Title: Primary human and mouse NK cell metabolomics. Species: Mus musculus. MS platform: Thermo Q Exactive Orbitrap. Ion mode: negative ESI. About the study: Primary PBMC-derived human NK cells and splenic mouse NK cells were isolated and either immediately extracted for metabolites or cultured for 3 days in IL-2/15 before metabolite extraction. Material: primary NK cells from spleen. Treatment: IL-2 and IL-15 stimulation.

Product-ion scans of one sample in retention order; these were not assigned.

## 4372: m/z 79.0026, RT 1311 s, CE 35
60.992;1000

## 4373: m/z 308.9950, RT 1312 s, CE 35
60.992;1000

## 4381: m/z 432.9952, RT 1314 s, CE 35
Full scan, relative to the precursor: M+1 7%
60.992;1000

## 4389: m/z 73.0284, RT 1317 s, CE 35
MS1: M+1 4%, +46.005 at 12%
54.105;23  64.703;31  73.028;1000

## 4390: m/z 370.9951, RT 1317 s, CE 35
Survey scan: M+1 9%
60.992;1000  91.079;43

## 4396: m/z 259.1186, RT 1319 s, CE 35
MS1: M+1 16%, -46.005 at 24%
59.013;340  70.943;271  87.008;1000  91.079;424
239.164;352

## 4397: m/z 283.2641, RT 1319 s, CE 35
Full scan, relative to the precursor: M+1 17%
64.908;90  83.049;107  91.077;175  135.081;93
174.813;100  213.885;96  276.968;111  283.264;1000

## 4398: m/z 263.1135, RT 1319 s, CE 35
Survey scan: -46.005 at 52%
87.008;1000  91.077;641  131.852;374  133.075;369
181.887;396  185.080;404

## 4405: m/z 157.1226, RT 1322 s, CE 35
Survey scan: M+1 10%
90.970;25  91.079;24  113.060;74  157.123;1000

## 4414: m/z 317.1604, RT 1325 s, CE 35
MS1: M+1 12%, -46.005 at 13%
87.007;757  91.077;1000  118.102;480  305.339;523
314.182;530

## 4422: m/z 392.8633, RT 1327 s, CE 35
55.767;341  72.396;401  76.197;419  81.589;392
91.077;1000  102.252;391  104.170;435  121.253;443
124.789;478  151.755;434  191.330;427

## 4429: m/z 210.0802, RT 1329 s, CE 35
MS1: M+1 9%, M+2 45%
54.312;32  55.781;33  60.222;36  67.136;36
79.956;49  82.304;42  90.503;34  91.077;58
166.054;1000  174.452;45

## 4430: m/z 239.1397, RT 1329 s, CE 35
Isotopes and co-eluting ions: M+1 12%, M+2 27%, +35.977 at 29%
85.065;300  91.080;267  126.092;1000  152.822;270
220.891;270  239.140;434

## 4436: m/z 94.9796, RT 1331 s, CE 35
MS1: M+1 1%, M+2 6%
76.969;1000  94.980;357

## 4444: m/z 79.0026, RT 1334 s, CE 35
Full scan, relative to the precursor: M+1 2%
60.992;1000

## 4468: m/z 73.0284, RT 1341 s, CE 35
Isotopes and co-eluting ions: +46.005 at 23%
57.196;25  69.427;32  73.028;1000

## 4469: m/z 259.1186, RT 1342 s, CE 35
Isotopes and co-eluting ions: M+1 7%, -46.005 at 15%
57.049;528  87.008;1000  91.078;889  99.044;686

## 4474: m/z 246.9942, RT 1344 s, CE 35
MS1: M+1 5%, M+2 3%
60.992;1000

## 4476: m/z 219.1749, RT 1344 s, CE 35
68.035;52  91.078;99  105.888;53  219.175;1000

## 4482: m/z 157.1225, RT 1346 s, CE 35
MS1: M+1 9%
64.027;17  74.993;25  90.970;38  113.060;65
139.076;24  157.123;1000

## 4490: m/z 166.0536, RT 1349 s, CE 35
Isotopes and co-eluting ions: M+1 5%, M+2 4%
68.995;48  79.956;347  80.964;38  122.032;21
166.054;1000

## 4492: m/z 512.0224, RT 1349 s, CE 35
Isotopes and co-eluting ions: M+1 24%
60.992;1000  79.003;37  91.079;70

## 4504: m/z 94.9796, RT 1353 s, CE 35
76.969;1000  94.980;370

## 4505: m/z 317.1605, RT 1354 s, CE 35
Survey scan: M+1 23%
65.887;555  87.008;1000  91.078;706  144.988;583

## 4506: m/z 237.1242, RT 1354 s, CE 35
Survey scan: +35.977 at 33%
59.930;248  72.957;255  75.946;313  113.131;309
162.810;316  166.054;677  237.125;1000

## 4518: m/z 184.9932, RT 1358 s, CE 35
60.992;1000  87.007;30  114.957;348

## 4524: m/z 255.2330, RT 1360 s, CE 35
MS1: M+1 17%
54.364;14  55.593;18  68.615;16  70.783;17
165.732;20  236.910;42  255.233;1000

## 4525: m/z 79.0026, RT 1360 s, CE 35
60.992;1000

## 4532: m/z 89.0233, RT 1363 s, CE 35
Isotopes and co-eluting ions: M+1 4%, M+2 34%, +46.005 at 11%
59.013;52  71.013;40  73.010;65  89.023;1000

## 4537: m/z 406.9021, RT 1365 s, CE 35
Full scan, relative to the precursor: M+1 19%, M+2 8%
82.884;111  91.077;251  133.984;97  158.921;117
274.894;1000  292.905;461  301.700;111

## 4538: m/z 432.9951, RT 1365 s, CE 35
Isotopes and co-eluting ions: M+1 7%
60.992;1000

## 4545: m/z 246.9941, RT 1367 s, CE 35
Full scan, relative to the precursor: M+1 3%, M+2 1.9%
60.992;1000

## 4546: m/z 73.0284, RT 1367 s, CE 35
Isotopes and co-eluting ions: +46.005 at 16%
55.067;24  55.772;24  56.222;25  73.028;1000

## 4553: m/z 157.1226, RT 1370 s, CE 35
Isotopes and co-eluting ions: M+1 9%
58.909;22  62.013;23  74.993;43  90.970;79
113.060;81  157.123;1000

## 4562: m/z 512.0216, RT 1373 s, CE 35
60.992;1000  79.003;36  380.969;30

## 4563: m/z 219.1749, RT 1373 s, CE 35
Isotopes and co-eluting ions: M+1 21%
87.008;53  91.076;60  118.051;42  150.810;52
201.113;62  213.118;43  219.175;1000

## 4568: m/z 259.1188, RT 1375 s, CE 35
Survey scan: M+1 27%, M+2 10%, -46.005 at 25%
82.022;496  87.007;1000  91.076;824  100.071;618
132.867;802  193.951;715  247.054;586  259.119;647

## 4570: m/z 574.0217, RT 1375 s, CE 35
60.992;1000  79.003;34  91.075;56  91.080;54
278.030;31

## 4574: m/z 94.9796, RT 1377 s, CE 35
76.969;1000  94.980;392

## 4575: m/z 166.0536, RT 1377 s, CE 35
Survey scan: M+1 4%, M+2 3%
68.995;38  79.956;343  80.964;28  122.032;19
166.054;1000
